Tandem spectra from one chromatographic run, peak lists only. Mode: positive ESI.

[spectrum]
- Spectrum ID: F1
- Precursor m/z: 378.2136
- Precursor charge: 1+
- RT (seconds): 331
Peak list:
97.115 31%
99.102 36%
101.080 22%
111.110 16%
113.131 21%
141.165 17%
248.177 15%
318.223 30%
319.275 16%
337.167 22%
343.329 17%
350.249 16%
360.354 100%
361.265 44%

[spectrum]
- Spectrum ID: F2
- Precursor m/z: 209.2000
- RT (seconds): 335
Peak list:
113.053 7%
121.139 6%
124.095 6%
135.113 5%
139.138 14%
149.041 42%
151.162 10%
153.200 10%
163.171 11%
166.188 6%
167.076 43%
191.071 100%

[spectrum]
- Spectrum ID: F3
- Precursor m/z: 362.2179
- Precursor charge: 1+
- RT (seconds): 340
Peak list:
99.071 16%
113.023 16%
116.081 10%
141.083 6%
157.073 16%
201.210 6%
277.024 7%
285.122 6%
302.131 7%
303.014 7%
304.109 6%
327.185 18%
344.218 27%
345.159 100%

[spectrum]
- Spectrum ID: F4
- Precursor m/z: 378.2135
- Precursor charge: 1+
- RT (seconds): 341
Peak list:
97.065 66%
99.044 99%
115.076 48%
123.080 100%
128.053 39%
141.091 48%
149.149 39%
167.083 40%
191.218 36%
202.872 33%
280.059 55%
280.230 39%
326.146 35%
360.118 50%

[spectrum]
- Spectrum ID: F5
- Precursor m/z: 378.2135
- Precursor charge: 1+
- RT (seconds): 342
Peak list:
97.116 25%
99.069 25%
113.025 19%
115.120 26%
123.157 15%
137.122 16%
157.136 18%
248.213 25%
318.130 26%
337.094 22%
342.313 22%
343.166 23%
360.168 100%
361.183 58%

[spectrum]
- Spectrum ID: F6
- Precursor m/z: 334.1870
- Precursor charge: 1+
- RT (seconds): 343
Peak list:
99.061 22%
101.042 56%
109.112 23%
113.086 25%
115.063 28%
123.098 20%
149.110 30%
157.108 23%
167.034 26%
169.142 28%
171.164 57%
299.101 26%
316.261 45%
317.160 100%

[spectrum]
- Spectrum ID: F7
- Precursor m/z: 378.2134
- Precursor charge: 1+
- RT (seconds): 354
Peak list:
95.120 15%
97.036 24%
99.075 28%
111.107 15%
113.080 14%
123.006 23%
142.157 17%
157.133 16%
247.817 26%
337.212 23%
343.186 24%
355.101 26%
360.267 100%
361.222 75%

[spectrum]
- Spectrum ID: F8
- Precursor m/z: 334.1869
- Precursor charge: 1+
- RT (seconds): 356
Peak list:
97.056 42%
99.066 24%
101.083 39%
111.094 24%
113.067 25%
115.090 24%
123.158 15%
149.085 24%
167.055 23%
169.145 28%
171.175 34%
299.227 21%
316.074 30%
317.131 100%

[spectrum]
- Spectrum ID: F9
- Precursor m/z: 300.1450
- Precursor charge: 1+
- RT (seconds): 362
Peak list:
168.126 7%
212.250 5%
237.095 6%
240.105 9%
241.036 7%
254.204 7%
258.106 7%
258.995 7%
264.219 13%
265.085 7%
281.990 37%
283.158 100%

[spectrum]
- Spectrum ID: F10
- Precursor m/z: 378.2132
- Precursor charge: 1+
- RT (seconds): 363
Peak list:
95.086 45%
97.064 95%
99.044 100%
101.059 63%
115.075 76%
131.071 68%
141.091 69%
166.838 46%
261.042 66%
262.048 81%
280.056 69%
358.851 45%
360.115 67%
360.267 61%

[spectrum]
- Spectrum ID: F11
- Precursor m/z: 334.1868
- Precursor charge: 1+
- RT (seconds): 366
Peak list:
97.062 37%
101.049 49%
109.125 26%
113.086 27%
123.141 17%
149.147 31%
157.164 18%
167.147 24%
169.151 28%
171.067 33%
274.124 15%
299.162 31%
316.157 35%
317.132 100%

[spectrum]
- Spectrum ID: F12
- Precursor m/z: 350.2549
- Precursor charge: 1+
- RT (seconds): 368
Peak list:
143.060 5%
144.173 6%
171.123 99%
218.095 100%
332.221 9%
333.203 8%

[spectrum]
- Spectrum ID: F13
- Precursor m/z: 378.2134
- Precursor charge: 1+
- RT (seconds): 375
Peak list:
97.065 69%
99.044 100%
111.080 40%
113.059 46%
115.076 46%
123.080 45%
209.099 37%
262.048 57%
279.055 44%
280.058 73%
336.292 39%
360.111 43%
360.266 42%

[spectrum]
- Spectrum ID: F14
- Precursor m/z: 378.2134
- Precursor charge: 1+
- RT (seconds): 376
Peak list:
97.058 30%
99.067 24%
111.003 17%
115.056 25%
141.030 18%
157.081 18%
171.184 16%
248.171 32%
318.075 22%
320.241 21%
337.222 20%
343.311 24%
360.108 100%
361.202 56%

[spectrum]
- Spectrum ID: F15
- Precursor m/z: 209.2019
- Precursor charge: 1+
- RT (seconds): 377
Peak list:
113.150 7%
123.131 5%
135.164 5%
149.046 51%
151.173 12%
152.066 20%
167.185 40%
181.139 5%
191.107 100%
192.243 7%

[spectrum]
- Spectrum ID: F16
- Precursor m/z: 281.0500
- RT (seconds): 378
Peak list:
123.103 11%
151.182 6%
169.172 6%
193.220 8%
205.226 5%
207.078 17%
217.171 6%
221.121 17%
223.070 10%
235.223 14%
239.218 6%
245.221 18%
253.183 5%
263.186 100%

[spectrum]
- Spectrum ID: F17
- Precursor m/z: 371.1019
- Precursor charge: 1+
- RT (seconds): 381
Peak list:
149.045 6%
267.000 62%
268.979 4%
281.052 10%
285.011 100%
299.062 5%
355.071 84%

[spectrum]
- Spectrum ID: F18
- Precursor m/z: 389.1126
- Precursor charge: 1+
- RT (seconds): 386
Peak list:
123.099 9%
173.211 10%
177.117 9%
198.869 12%
269.098 9%
329.054 52%
331.148 26%
345.173 14%
347.307 8%
353.083 22%
354.141 16%
357.157 11%
371.218 96%
372.168 100%

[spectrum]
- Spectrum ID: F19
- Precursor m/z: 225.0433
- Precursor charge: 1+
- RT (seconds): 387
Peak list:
123.086 9%
126.153 6%
137.107 12%
151.131 6%
165.161 29%
167.186 7%
179.125 32%
181.213 6%
183.201 18%
189.222 12%
197.198 11%
207.182 100%
209.052 50%
211.033 6%

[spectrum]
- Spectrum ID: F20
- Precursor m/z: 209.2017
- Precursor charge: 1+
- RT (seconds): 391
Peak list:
121.074 6%
139.162 18%
149.071 61%
151.190 14%
152.186 10%
153.144 10%
163.205 6%
167.132 40%
181.149 4%
182.197 32%
191.088 100%
192.211 9%

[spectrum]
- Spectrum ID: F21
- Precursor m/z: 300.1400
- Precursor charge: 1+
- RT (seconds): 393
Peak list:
236.225 4%
240.182 8%
241.115 10%
242.107 5%
254.287 9%
256.121 5%
264.265 5%
265.138 9%
268.299 5%
282.108 34%
283.150 100%

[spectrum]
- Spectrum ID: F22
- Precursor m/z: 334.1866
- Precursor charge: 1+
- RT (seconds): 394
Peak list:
99.084 17%
101.024 39%
109.073 16%
111.104 18%
113.061 19%
115.057 34%
123.032 19%
149.083 22%
157.094 18%
169.109 32%
171.059 37%
299.148 21%
316.395 28%
317.149 100%

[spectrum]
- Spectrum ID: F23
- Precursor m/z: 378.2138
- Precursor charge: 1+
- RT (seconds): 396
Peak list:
91.055 34%
99.044 85%
115.076 64%
123.080 100%
131.071 40%
140.901 32%
141.091 48%
188.929 32%
261.045 69%
262.047 90%
279.057 51%
280.058 52%
360.181 40%
360.290 37%

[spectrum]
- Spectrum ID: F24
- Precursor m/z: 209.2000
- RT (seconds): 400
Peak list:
100.110 11%
135.139 9%
139.127 22%
149.011 55%
151.178 8%
152.155 11%
163.173 9%
167.040 37%
182.207 40%
190.074 4%
191.084 100%
192.145 5%

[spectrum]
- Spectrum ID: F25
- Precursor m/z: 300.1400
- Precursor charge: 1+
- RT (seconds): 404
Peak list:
156.105 6%
183.229 6%
239.209 6%
240.217 9%
241.075 15%
242.142 6%
254.265 5%
255.168 11%
258.186 6%
259.020 6%
264.080 7%
265.241 13%
282.209 51%
283.137 100%

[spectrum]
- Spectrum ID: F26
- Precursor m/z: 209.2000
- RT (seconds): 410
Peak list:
100.129 10%
121.099 7%
135.100 5%
139.071 30%
148.981 59%
151.130 12%
152.137 11%
153.185 10%
167.045 35%
181.131 5%
191.050 100%
192.208 8%

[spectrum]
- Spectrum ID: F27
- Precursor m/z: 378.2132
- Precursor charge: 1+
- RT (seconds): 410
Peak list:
96.089 29%
99.044 100%
109.066 31%
115.997 28%
123.081 40%
141.091 53%
162.204 27%
177.215 26%
258.270 28%
262.047 64%
280.059 71%
322.829 31%
340.658 28%
360.288 36%

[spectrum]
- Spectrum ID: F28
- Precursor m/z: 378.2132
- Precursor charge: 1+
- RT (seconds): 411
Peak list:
97.052 23%
99.075 28%
113.069 25%
115.129 20%
123.128 23%
141.116 18%
157.116 21%
195.138 32%
248.173 36%
318.172 34%
334.294 19%
343.168 34%
360.199 100%
361.099 52%

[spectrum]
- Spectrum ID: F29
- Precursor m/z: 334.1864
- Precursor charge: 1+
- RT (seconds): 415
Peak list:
97.070 50%
101.083 40%
109.120 24%
111.150 18%
113.023 24%
123.092 20%
149.042 42%
167.111 21%
169.059 26%
171.069 55%
275.095 15%
299.239 17%
316.333 45%
317.149 100%

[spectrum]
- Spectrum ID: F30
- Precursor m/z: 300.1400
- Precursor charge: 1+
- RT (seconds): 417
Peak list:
212.250 5%
240.237 13%
240.995 15%
245.190 5%
258.069 6%
259.005 6%
265.125 5%
272.132 5%
282.158 43%
283.152 100%

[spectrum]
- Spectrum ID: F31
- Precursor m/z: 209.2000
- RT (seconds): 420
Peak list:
139.127 26%
149.022 53%
151.093 12%
152.143 7%
153.142 6%
163.191 9%
166.218 5%
167.037 31%
191.049 100%
192.170 14%

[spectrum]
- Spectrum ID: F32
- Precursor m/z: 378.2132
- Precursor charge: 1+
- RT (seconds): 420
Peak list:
99.044 70%
101.059 57%
123.080 67%
127.942 38%
141.091 65%
141.931 34%
145.035 34%
261.046 56%
262.046 92%
280.059 100%
281.245 30%
299.235 41%
360.114 58%
360.175 45%

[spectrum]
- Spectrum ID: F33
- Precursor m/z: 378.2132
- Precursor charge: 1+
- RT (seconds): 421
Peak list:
99.089 25%
113.081 20%
115.112 30%
141.093 18%
157.067 15%
195.112 21%
196.127 17%
293.105 17%
318.077 23%
318.975 18%
320.132 16%
334.081 16%
360.197 74%
361.180 100%

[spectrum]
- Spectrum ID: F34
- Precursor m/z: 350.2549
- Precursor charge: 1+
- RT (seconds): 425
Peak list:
143.096 6%
144.120 6%
171.072 100%
218.129 97%
332.212 8%

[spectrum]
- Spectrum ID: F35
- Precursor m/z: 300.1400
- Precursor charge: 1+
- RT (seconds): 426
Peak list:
199.132 9%
239.270 4%
240.220 15%
241.060 14%
254.102 7%
282.240 52%
283.123 100%

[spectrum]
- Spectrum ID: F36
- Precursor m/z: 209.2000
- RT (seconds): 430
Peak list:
135.159 5%
139.168 26%
148.997 56%
151.173 8%
153.104 13%
167.063 41%
182.178 38%
191.071 100%
192.182 6%

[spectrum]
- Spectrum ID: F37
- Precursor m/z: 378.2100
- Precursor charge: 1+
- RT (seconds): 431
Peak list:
99.044 60%
101.060 45%
113.060 35%
115.075 44%
123.080 35%
144.063 30%
169.984 28%
177.159 32%
261.042 43%
262.048 100%
280.058 54%
348.069 36%
360.296 46%

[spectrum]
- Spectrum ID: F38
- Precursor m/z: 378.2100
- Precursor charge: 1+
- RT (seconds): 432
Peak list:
97.097 27%
99.009 31%
113.028 18%
141.159 23%
195.172 42%
248.136 32%
314.886 17%
318.105 36%
319.089 19%
320.074 26%
342.981 23%
355.158 17%
360.319 100%
361.238 87%

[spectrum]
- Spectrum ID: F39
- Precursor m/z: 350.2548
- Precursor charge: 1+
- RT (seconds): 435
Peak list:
143.046 6%
144.097 5%
171.097 100%
218.157 85%
332.235 5%

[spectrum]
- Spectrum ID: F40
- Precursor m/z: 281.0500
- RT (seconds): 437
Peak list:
123.122 8%
151.059 8%
168.148 9%
169.221 7%
193.190 12%
205.125 9%
206.011 7%
207.063 23%
221.135 18%
223.174 8%
235.188 20%
245.113 17%
263.106 100%
264.176 9%

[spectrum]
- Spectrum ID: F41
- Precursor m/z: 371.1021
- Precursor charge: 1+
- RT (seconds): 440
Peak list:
149.045 6%
267.000 62%
281.052 11%
285.010 100%
299.062 6%
355.071 82%

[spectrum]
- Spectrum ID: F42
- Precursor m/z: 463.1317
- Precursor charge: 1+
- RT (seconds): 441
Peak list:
319.132 7%
333.059 8%
349.356 7%
351.129 10%
375.329 8%
403.251 40%
405.317 20%
417.237 11%
419.078 11%
427.244 9%
431.220 9%
445.152 100%
446.142 48%
454.891 9%

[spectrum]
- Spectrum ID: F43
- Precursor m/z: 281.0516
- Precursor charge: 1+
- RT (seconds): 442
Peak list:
123.167 2%
179.084 1%
205.101 1%
207.154 4%
209.155 2%
221.124 5%
223.067 3%
237.133 1%
245.309 2%
249.169 2%
253.223 2%
263.255 19%
267.017 1%
281.050 100%

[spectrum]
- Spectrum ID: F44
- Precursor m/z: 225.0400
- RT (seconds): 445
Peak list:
166.159 10%
166.958 17%
179.108 6%
207.099 4%
209.029 100%
211.008 17%

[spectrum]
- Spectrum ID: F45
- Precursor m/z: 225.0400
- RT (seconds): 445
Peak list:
165.135 6%
167.181 4%
179.166 6%
207.172 24%
207.966 4%
209.011 100%
211.006 9%

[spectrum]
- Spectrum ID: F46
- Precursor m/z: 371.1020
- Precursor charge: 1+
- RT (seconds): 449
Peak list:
149.045 6%
267.000 62%
268.979 4%
281.052 10%
285.010 100%
299.062 5%
355.071 85%

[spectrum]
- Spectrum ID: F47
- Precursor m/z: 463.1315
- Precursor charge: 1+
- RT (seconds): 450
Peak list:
157.083 6%
279.207 6%
291.256 10%
295.288 8%
365.193 7%
403.282 24%
405.364 12%
419.151 14%
420.146 6%
427.253 23%
445.291 100%
446.215 29%
454.375 15%
455.038 11%

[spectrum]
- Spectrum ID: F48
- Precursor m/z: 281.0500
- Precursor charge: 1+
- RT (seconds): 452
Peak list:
165.216 5%
181.095 9%
203.133 6%
205.083 8%
206.189 6%
207.188 26%
211.198 5%
221.214 11%
222.161 6%
223.193 13%
235.249 13%
245.219 21%
263.166 100%
264.251 9%

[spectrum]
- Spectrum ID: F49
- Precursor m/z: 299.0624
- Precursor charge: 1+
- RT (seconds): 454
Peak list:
123.058 8%
153.113 9%
155.139 7%
199.102 23%
211.175 12%
225.047 12%
239.229 20%
241.118 18%
253.150 42%
257.022 17%
263.178 20%
281.087 100%
282.347 7%
283.098 19%

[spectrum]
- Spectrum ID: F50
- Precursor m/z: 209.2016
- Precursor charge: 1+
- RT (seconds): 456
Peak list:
135.141 7%
139.070 26%
149.051 35%
151.125 10%
153.063 7%
163.084 10%
166.131 9%
167.066 39%
191.044 100%
192.208 6%

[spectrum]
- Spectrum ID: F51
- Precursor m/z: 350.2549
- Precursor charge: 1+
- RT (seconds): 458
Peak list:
143.091 6%
144.090 5%
171.110 100%
218.109 97%
332.123 6%

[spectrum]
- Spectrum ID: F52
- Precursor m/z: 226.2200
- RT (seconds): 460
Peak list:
100.127 100%
110.141 8%
123.115 24%
141.075 73%
166.192 37%
167.168 72%
168.116 12%
180.167 6%
182.072 8%
184.173 6%
194.179 10%
208.137 80%
209.213 25%
213.022 5%

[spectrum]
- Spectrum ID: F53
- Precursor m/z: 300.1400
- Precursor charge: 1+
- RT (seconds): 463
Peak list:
122.102 5%
165.132 5%
237.103 4%
240.050 15%
241.005 9%
245.073 6%
256.186 5%
258.064 5%
259.143 7%
264.253 5%
268.136 4%
272.256 11%
282.181 41%
283.172 100%

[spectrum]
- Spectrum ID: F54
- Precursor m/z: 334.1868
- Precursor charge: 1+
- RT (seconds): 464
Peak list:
97.035 37%
99.045 20%
101.141 29%
110.988 21%
113.090 35%
115.086 35%
123.092 26%
148.995 22%
167.068 22%
169.084 36%
171.108 46%
299.203 23%
316.241 50%
317.116 100%

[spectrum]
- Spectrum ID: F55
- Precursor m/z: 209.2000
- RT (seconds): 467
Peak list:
100.117 8%
113.093 7%
139.096 29%
149.112 45%
151.188 14%
152.147 12%
163.106 5%
167.086 31%
182.175 39%
191.118 100%
192.051 7%

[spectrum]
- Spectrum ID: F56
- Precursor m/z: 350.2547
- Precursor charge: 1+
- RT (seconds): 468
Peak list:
143.157 6%
144.160 6%
171.064 100%
218.128 94%
332.141 6%

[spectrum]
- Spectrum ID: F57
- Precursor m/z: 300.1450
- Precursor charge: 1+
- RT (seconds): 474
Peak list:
164.065 6%
225.214 8%
234.008 6%
240.086 7%
241.145 11%
242.045 6%
254.166 6%
255.172 7%
258.124 6%
259.005 6%
264.153 15%
281.120 6%
282.166 57%
283.195 100%

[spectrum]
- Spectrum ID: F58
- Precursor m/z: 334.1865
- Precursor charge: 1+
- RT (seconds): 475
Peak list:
99.103 15%
101.051 29%
108.975 28%
113.142 28%
115.157 28%
139.014 16%
149.035 15%
157.163 15%
167.186 18%
169.129 32%
171.098 33%
299.144 26%
316.197 34%
317.187 100%

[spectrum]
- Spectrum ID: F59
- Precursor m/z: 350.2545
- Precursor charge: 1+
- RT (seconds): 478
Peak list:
143.073 6%
144.062 5%
171.103 100%
218.111 84%
332.231 6%

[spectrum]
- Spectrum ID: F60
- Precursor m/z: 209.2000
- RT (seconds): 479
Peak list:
113.130 9%
135.173 5%
139.119 27%
149.015 42%
151.146 9%
163.165 11%
167.099 36%
181.181 8%
182.232 47%
191.147 100%

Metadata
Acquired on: LTQ Velos ETD
Run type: blank
Method: lipidomics LC-MS/MS positive mode
Data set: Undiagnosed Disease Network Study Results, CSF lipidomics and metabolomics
